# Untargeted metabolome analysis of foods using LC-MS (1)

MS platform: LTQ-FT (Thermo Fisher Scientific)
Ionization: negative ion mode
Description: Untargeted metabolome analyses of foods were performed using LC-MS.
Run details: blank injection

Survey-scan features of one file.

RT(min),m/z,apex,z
90.50,251.072,1.1e3,-
90.50,460.358,1.0e3,-
90.50,502.208,9.9e2,-
90.55,347.244,1.1e3,-
90.55,197.191,1.0e3,-
90.61,394.597,1.1e3,-
90.71,340.240,1.1e3,-
90.71,241.181,8.1e2,-
90.77,255.197,2.1e3,1
90.77,461.235,1.7e3,-
90.77,358.250,1.0e3,-
90.82,788.546,8.8e2,-
90.92,394.606,1.0e3,-
90.98,789.197,1.7e3,-
90.98,397.255,1.4e3,1
90.98,1381.065,1.2e3,-
90.98,460.371,9.1e2,-
91.03,353.216,2.4e3,-
91.03,424.955,1.2e3,-
91.03,581.051,7.3e2,-
91.09,394.602,1.3e3,-
91.09,408.269,1.2e3,-
91.14,522.120,1.9e3,-
91.14,520.087,1.0e3,-
91.14,491.134,9.7e2,-
91.14,444.227,7.2e2,-
91.14,430.248,7.1e2,-
91.19,690.522,1.4e3,-
91.19,613.799,1.4e3,-
91.19,394.592,1.2e3,-
91.19,552.422,1.0e3,-
91.19,219.845,9.7e2,-
91.19,502.221,8.1e2,-
91.24,426.243,8.3e2,-
91.24,357.211,7.8e2,-
91.24,799.535,7.1e2,-
91.29,524.117,1.9e3,-
91.29,568.089,1.1e3,-
91.29,556.107,1.1e3,-
91.29,500.123,8.7e2,-
91.35,534.128,2.2e3,-
91.35,551.146,1.7e3,-
91.35,518.090,1.3e3,-
91.35,578.100,7.2e2,-
91.40,920.746,1.5e3,-
91.40,394.609,1.4e3,-
91.40,424.961,1.4e3,-
91.40,812.408,1.1e3,-
91.40,833.418,1.1e3,-
91.40,814.405,9.9e2,-
91.40,424.974,8.2e2,-
91.40,368.304,7.1e2,-
91.45,788.442,2.5e3,1
91.45,844.460,2.4e3,1
91.45,552.458,2.2e3,-
91.45,1381.096,1.9e3,-
91.45,456.150,1.9e3,-
91.45,560.170,1.7e3,-
91.45,424.968,1.7e3,-
91.45,486.125,1.6e3,-
91.45,394.614,1.5e3,-
91.45,1088.799,1.5e3,-
91.45,564.121,1.5e3,-
91.45,502.232,1.4e3,-
91.45,460.382,1.4e3,-
91.45,1104.890,1.3e3,-
91.45,394.620,1.0e3,-
91.45,542.204,9.0e2,-
91.45,380.977,8.8e2,-
91.45,551.140,8.7e2,-
91.45,368.307,7.5e2,-
91.45,532.112,7.1e2,-
91.50,341.252,1.6e3,1
91.50,454.274,7.9e2,-
91.50,878.384,7.4e2,-
91.60,570.086,1.2e3,-
91.60,540.093,1.1e3,-
91.66,613.825,2.5e3,-
91.66,789.201,1.9e3,-
91.66,552.451,1.7e3,-
91.66,394.611,1.5e3,-
91.66,340.240,1.0e3,-
91.71,690.552,2.5e3,-
91.76,491.133,1.8e3,-
91.76,864.405,1.6e3,-
91.76,552.466,1.5e3,-
91.76,394.621,1.2e3,-
91.76,502.245,9.4e2,-
91.76,953.751,8.4e2,-
91.76,460.390,8.0e2,-
91.76,814.425,7.6e2,-
91.81,552.480,2.4e3,-
91.81,560.170,2.2e3,-
91.81,424.985,2.1e3,-
91.81,524.194,1.9e3,-
91.81,818.435,1.7e3,1
91.81,506.107,1.6e3,-
91.81,920.788,1.3e3,-
91.81,502.255,1.3e3,-
91.81,780.462,1.2e3,-
91.81,470.148,1.2e3,-
91.81,817.442,1.2e3,-
91.81,518.093,1.0e3,-
91.81,788.457,1.0e3,-
91.81,516.162,1.0e3,-
91.81,783.457,9.7e2,-
91.81,749.429,9.5e2,-
91.81,592.141,9.1e2,-
91.81,963.544,8.9e2,-
91.81,790.452,8.3e2,-
91.81,502.119,7.1e2,-
91.86,690.563,1.8e3,-
91.86,552.442,1.6e3,-
91.86,460.370,9.4e2,-
91.86,548.146,8.5e2,-
91.86,602.171,8.4e2,-
91.86,846.394,7.7e2,-
91.91,598.108,1.3e3,-
91.91,596.111,1.3e3,-
91.91,424.976,1.1e3,-
91.91,314.242,1.1e3,-
91.91,486.143,1.0e3,-
91.91,876.387,1.0e3,1
91.91,863.411,8.2e2,-
91.91,826.433,7.5e2,-
91.91,488.137,7.4e2,-
91.91,584.128,7.3e2,-
91.91,778.446,7.2e2,-
91.96,311.223,2.4e3,1
91.96,407.284,1.3e3,-
91.96,373.046,1.3e3,-
91.96,504.110,1.3e3,-
91.96,676.108,1.0e3,-
92.01,570.199,2.3e3,1
92.01,620.181,2.1e3,1
92.01,456.150,1.9e3,-
92.01,794.442,1.9e3,1
92.01,564.121,1.7e3,-
92.01,566.118,1.4e3,-
92.01,844.397,1.3e3,1
92.01,812.407,1.2e3,-
92.01,801.428,1.1e3,-
92.01,764.467,1.1e3,-
92.01,745.547,1.1e3,-
92.01,472.145,9.8e2,-
92.01,449.944,9.6e2,-
92.01,500.159,9.2e2,-
92.01,610.152,9.1e2,-
92.01,520.970,8.6e2,-
92.01,449.382,8.4e2,-
92.01,516.234,8.1e2,2
92.01,520.090,7.9e2,-
92.01,644.246,7.9e2,-
92.06,782.454,1.7e3,-
92.06,582.131,1.1e3,-
92.06,808.456,9.2e2,-
92.06,790.491,8.1e2,-
92.06,539.100,8.1e2,-
92.06,559.889,7.8e2,-
92.06,448.542,7.4e2,-
92.10,311.223,1.9e3,-
92.21,690.571,2.0e3,-
92.21,613.838,2.0e3,-
92.21,789.217,1.5e3,-
92.21,394.616,1.4e3,-
92.21,848.429,1.1e3,-
92.21,358.250,1.1e3,-
92.21,424.970,1.0e3,-
92.21,394.604,9.1e2,-
92.26,613.825,1.7e3,-
92.26,554.110,1.0e3,-
92.31,339.200,1.9e3,-
92.31,273.207,1.4e3,-
92.31,394.624,1.1e3,-
92.36,920.776,9.1e2,-
92.41,613.861,2.0e3,-
92.41,552.472,1.4e3,-
92.41,211.207,1.3e3,-
92.41,341.216,8.1e2,-
92.47,690.588,2.4e3,-
92.47,613.852,2.0e3,-
92.47,619.498,7.5e2,-
92.52,460.395,9.1e2,-
92.52,424.991,7.7e2,-
92.63,285.029,9.9e2,-
92.68,613.834,1.8e3,-
92.68,552.464,9.9e2,-
92.68,373.045,9.2e2,-
92.68,444.227,7.7e2,-
92.73,408.269,1.3e3,-
92.73,227.165,9.9e2,-
92.79,690.577,1.4e3,-
92.79,457.203,1.3e3,-
92.79,477.211,8.2e2,-
92.84,552.478,1.4e3,-
92.84,394.630,1.2e3,-
92.84,424.984,1.1e3,-
92.84,285.244,9.3e2,-
92.84,460.401,9.2e2,-
92.89,613.875,1.7e3,-
